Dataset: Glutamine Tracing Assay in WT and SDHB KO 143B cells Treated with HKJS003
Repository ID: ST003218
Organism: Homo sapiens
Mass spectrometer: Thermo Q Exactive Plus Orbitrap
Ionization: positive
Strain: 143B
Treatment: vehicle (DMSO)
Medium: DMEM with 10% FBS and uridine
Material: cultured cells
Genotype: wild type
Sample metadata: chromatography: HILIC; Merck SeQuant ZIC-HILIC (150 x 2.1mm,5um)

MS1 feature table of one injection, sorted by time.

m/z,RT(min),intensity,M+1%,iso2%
231.069,12.34,9.2e4,-,-
311.036,12.34,8.0e4,-,-
249.067,12.34,6.0e4,-,-
180.102,12.34,5.1e4,-,-
167.118,12.34,4.6e4,-,-
209.075,12.36,1.2e5,-,-
275.208,12.36,9.5e4,-,-
250.051,12.36,8.1e4,-,-
337.170,12.36,7.6e4,-,-
359.164,12.36,5.6e4,-,-
131.165,12.36,5.2e4,-,-
200.128,12.36,4.1e4,-,-
172.112,12.36,3.9e4,-,-
137.096,12.36,3.5e4,-,-
251.135,12.39,9.4e4,-,-
267.059,12.39,8.3e4,-,-
244.059,12.39,7.3e4,-,-
289.054,12.39,7.0e4,-,-
245.057,12.39,6.2e4,-,-
130.082,12.39,6.0e4,-,-
289.041,12.39,6.0e4,-,-
183.113,12.39,3.6e4,-,-
526.432,12.39,3.5e4,-,-
315.188,12.41,9.4e4,-,-
212.106,12.41,4.9e4,-,-
182.154,12.41,3.9e4,-,-
293.218,12.44,8.3e4,-,-
203.223,12.44,5.3e4,-,-
413.165,12.44,5.0e4,-,-
435.147,12.44,4.4e4,-,-
349.138,12.44,4.3e4,-,-
482.406,12.44,3.7e4,-,-
137.065,12.46,1.8e5,-,-
173.129,12.46,7.8e4,-,-
236.165,12.46,4.9e4,-,-
399.145,12.46,4.7e4,-,-
194.154,12.46,4.5e4,-,-
207.051,12.46,4.0e4,-,-
300.253,12.46,3.4e4,-,-
328.091,12.48,5.7e4,-,-
130.106,12.48,5.0e4,-,-
85.065,12.48,3.6e4,-,-
169.122,12.48,3.5e4,-,-
240.143,12.48,2.8e4,-,-
367.135,12.51,2.9e5,17,-
148.110,12.51,1.3e5,-,-
360.033,12.51,1.1e5,-,-
153.077,12.51,5.1e4,-,-
226.086,12.51,4.2e4,-,-
170.154,12.51,4.1e4,-,-
193.122,12.51,3.8e4,-,-
239.201,12.51,3.4e4,-,-
131.092,12.51,3.1e4,-,-
366.041,12.53,1.9e5,-,-
327.094,12.53,8.5e4,-,-
303.214,12.53,7.0e4,-,-
137.092,12.53,6.5e4,-,-
106.087,12.53,4.5e4,-,-
276.071,12.53,4.5e4,-,-
286.056,12.53,4.3e4,-,-
197.117,12.53,4.0e4,-,-
114.105,12.53,3.9e4,-,-
137.065,12.56,3.2e5,-,-
304.066,12.56,1.2e5,-,-
130.154,12.56,9.4e4,-,-
220.133,12.56,4.6e4,-,-
385.073,12.56,4.4e4,-,-
186.124,12.56,4.2e4,-,-
108.057,12.56,4.1e4,-,-
279.102,12.56,4.0e4,-,-
247.178,12.56,3.5e4,-,-
186.185,12.56,3.5e4,-,-
214.180,12.56,3.4e4,-,-
196.126,12.56,3.3e4,-,-
259.191,12.58,4.0e4,-,-
160.984,12.58,3.5e4,-,-
137.065,12.60,3.3e5,-,-
137.122,12.60,5.5e4,-,-
137.049,12.60,5.1e4,-,-
74.104,12.60,4.2e4,-,-
104.107,12.63,1.9e5,-,-
255.098,12.63,1.6e5,-,-
137.060,12.63,1.2e5,-,-
137.055,12.63,1.1e5,-,-
172.146,12.63,6.0e4,-,-
251.201,12.63,5.0e4,-,-
222.149,12.63,3.9e4,-,-
120.091,12.63,3.5e4,-,-
133.080,12.63,3.4e4,-,-
137.082,12.65,1.2e5,-,-
91.055,12.65,9.1e4,-,-
150.128,12.65,5.3e4,-,-
143.118,12.65,5.2e4,-,-
159.100,12.65,4.8e4,-,-
265.216,12.65,3.8e4,-,-
137.019,12.68,7.6e4,-,-
167.082,12.68,5.1e4,-,-
141.066,12.68,4.7e4,-,-
761.220,12.68,4.2e4,-,-
208.133,12.70,4.8e4,-,-
